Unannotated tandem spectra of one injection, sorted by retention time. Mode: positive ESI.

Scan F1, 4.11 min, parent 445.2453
m/z  相対強度
97.9848  106
172.1107  125
179.0340  213
210.9483  120
212.8840  124
274.2301  121
300.1432  183
316.8568  332
326.8566  196
332.2695  111
353.3033  117
356.9006  630
366.6673  108
405.7905  999
415.7866  646
427.3281  135
445.2418  892

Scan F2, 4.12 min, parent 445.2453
m/z  相対強度
139.0173  48
145.0805  81
293.0532  51
313.2523  47
333.0566  59
335.2597  44
340.7660  80
346.9743  55
357.1374  50
358.8826  53
373.2594  46
385.0788  61
389.3314  53
406.7014  52
409.1891  220
427.2497  941
429.1653  999
436.7806  60

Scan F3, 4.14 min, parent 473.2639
m/z  相対強度
107.9098  110
119.0859  137
129.1558  112
160.9717  113
173.9867  109
174.1141  133
199.0217  169
357.1465  458
371.1605  299
409.1745  999
449.8462  170

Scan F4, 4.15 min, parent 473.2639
m/z  相対強度
198.8926  70
283.1736  80
329.1530  89
357.2391  141
372.0968  69
375.0780  82
377.3027  84
401.2144  91
409.4142  166
410.2014  79
413.0664  93
415.1148  122
427.1293  100
431.7999  70
437.3055  594
454.1369  146
455.2827  999
456.1992  225

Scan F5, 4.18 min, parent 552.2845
m/z  相対強度
239.2411  31
283.2220  33
295.1870  30
327.2988  105
409.1913  98
422.1973  28
465.1921  999
484.0258  35
492.2246  41
493.2944  52
494.1691  126
516.1283  34
517.2983  40
525.1089  46
531.9413  33
533.4868  96
534.3331  110
535.3945  34

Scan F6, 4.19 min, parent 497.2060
m/z  相対強度
197.0012  120
301.0772  29
401.1826  452
418.0054  28
419.1590  999
439.1163  30
440.0997  117
441.0820  90
447.1330  233
465.1093  557
479.1544  282

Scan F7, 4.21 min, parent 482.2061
m/z  相対強度
126.9551  105
161.1194  110
164.9284  137
179.0375  107
215.8721  101
255.9528  113
257.9953  108
259.8868  116
271.2747  102
296.8607  156
314.9530  103
339.2514  400
392.0496  932
393.0533  269
394.0459  999
409.1181  272
465.1763  231
482.2046  195

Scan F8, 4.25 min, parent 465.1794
m/z  相対強度
331.1408  50
377.0690  31
387.1606  630
409.0817  843
433.1332  999

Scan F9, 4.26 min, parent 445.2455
m/z  相対強度
121.1375  108
179.0359  140
230.8403  104
301.2220  112
316.8591  279
326.8504  271
332.9950  128
338.0819  111
356.9018  775
405.7901  999
415.7853  460
445.2457  921

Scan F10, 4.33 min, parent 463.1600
m/z  相対強度
275.0081  138
351.0394  188
407.1021  999
463.1645  319

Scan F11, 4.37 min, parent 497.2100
m/z  相対強度
97.0047  188
149.0363  65
167.0467  87
181.0262  71
189.0312  194
195.0419  86
197.0574  531
241.0627  141
245.0938  999
301.1562  376
314.1233  95
370.1859  226
371.1890  81
401.2089  563
419.2194  156
440.1318  262
441.1334  115
447.1695  130

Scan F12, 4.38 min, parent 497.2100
m/z  相対強度
197.0075  118
301.1683  28
370.1764  39
371.1717  24
401.1953  421
419.1595  999
439.0999  74
440.1237  305
441.1223  167
447.1443  213
465.1688  490
466.2556  25
479.1804  257

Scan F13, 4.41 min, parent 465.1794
m/z  相対強度
331.0790  50
377.0348  31
387.1052  635
408.1391  32
409.0534  494
433.0760  999

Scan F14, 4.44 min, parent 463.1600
m/z  相対強度
275.0079  99
351.0391  159
407.1019  999
463.1643  301

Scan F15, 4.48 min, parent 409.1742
m/z  相対強度
101.0893  46
115.0497  44
117.0822  235
175.0325  215
176.9757  55
189.1008  64
233.1130  175
245.0889  305
249.1363  47
293.2957  56
295.3094  65
331.1507  639
351.0891  224
352.2196  202
353.0848  379
377.0669  999
391.0786  676
391.9611  65

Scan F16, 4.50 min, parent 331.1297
m/z  相対強度
82.9980  64
101.0566  36
174.9412  596
181.0310  47
185.9138  24
200.9900  145
226.9579  75
231.0249  407
275.0041  999
301.0516  25
313.1002  52

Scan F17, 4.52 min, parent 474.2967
m/z  相対強度
331.2067  42
377.0045  27
387.1122  999
388.1566  35
414.2341  49
429.2941  50
430.2715  23
437.3250  124
438.2726  56
439.3220  39
452.7097  20
455.3313  166
456.2888  149
457.2448  72
465.3083  21
466.0545  26

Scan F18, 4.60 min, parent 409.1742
m/z  相対強度
101.1207  96
233.1939  161
253.2343  97
279.2464  225
288.2155  115
293.1750  92
297.2057  152
321.1525  99
331.1214  154
345.2888  206
348.2639  111
349.3224  173
351.2045  224
353.1516  270
377.1462  401
390.3586  426
391.3214  999
403.1225  153

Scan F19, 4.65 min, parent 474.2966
m/z  相対強度
327.9538  26
331.1351  35
343.2894  20
387.1702  999
390.1869  28
397.2332  31
414.3321  28
418.1942  33
419.2827  26
423.4372  22
437.4367  132
442.4102  22
455.4236  105
456.3581  156
457.2963  166
465.3819  48

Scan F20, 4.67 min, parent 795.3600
m/z  相対強度
296.1391  36
297.1419  22
369.1819  27
409.1745  999

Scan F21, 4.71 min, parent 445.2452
m/z  相対強度
124.1068  243
147.0484  186
191.1915  198
300.7555  112
323.9588  240
341.1063  184
347.0851  135
361.0378  305
382.2505  103
385.2004  376
399.4125  438
409.2742  983
421.9220  137
426.4242  72
427.2854  726
429.1583  999
436.9232  424
443.2332  100

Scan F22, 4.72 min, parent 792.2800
m/z  相対強度
233.0703  71
280.1409  161
281.0736  236
282.1511  164
291.1116  52
296.1025  999
297.1495  82
328.1770  175
329.1469  44
330.1649  133
349.2778  48
369.1374  566
407.3200  38
408.3073  53
463.1451  174
773.6926  123
774.5300  531
775.5831  136

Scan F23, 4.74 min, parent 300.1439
m/z  相対強度
116.1390  65
125.0154  62
155.8970  63
160.9352  57
168.2117  125
187.1893  227
189.1642  63
194.0464  105
195.1810  147
212.2004  191
240.0221  163
257.1873  187
263.2204  129
265.1100  180
272.2238  143
280.7785  127
282.1977  973
283.1355  999

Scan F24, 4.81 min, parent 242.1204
m/z  相対強度
91.0588  98
123.8327  65
142.1299  186
154.0598  64
178.0793  78
181.8529  291
184.0090  71
185.9461  92
189.1464  70
196.1885  75
199.0627  78
200.0381  108
200.8813  133
206.2234  184
214.2449  72
223.2547  82
224.1533  999
225.1555  676

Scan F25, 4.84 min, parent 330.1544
m/z  相対強度
145.0457  50
165.0894  40
186.0109  341
207.1191  999
258.1535  76
267.1295  50
268.3185  336
269.3205  155
271.3083  50
272.2407  147
284.2505  41
288.6975  34
295.0926  49
298.3519  43
302.8597  86
311.1484  89
312.1934  161
313.1749  177

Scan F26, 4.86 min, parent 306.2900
m/z  相対強度
99.9679  59
121.0011  87
125.0720  167
178.1285  54
179.0744  82
207.1210  188
220.0466  490
229.0467  115
238.0261  999
243.3005  332
248.1603  62
249.0258  60
260.0877  61
261.7340  75
270.1358  187
278.9797  333
288.2715  630
289.0985  539

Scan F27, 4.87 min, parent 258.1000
m/z  相対強度
91.1274  47
136.9767  128
151.0968  102
163.0250  128
164.0915  75
167.9583  55
171.1040  53
183.1626  63
186.0866  181
198.0340  53
199.0705  94
217.0917  98
223.0471  98
225.8033  160
239.2738  57
240.1938  615
241.1106  999
242.9366  97

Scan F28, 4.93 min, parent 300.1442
m/z  相対強度
145.1139  110
168.0726  289
176.1521  137
181.1472  170
212.1689  175
214.9068  81
223.1668  72
235.2104  73
237.0722  212
240.0452  417
244.2459  208
254.2872  127
258.1926  298
259.1004  147
271.2371  186
282.1420  999
283.0836  985
300.1414  513

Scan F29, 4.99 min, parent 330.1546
m/z  相対強度
120.0441  53
124.0751  56
145.1085  68
182.1295  63
186.0295  350
205.1833  56
207.0781  999
255.1672  52
258.1498  78
268.2083  508
269.2409  130
272.1656  121
295.1570  60
298.1093  63
302.8702  164
311.2716  112
312.1736  216
313.1422  220

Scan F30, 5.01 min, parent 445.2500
m/z  相対強度
138.9929  92
179.0356  200
202.9624  44
220.9723  45
267.9679  46
298.8461  37
300.1451  74
316.8578  230
326.8539  113
343.1322  38
356.9005  764
385.1786  39
387.7792  108
405.7906  999
409.3083  36
415.7857  481
421.7659  61
427.3183  57

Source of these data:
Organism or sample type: Homo sapiens
Instrument: LTQ Velos ETD
Run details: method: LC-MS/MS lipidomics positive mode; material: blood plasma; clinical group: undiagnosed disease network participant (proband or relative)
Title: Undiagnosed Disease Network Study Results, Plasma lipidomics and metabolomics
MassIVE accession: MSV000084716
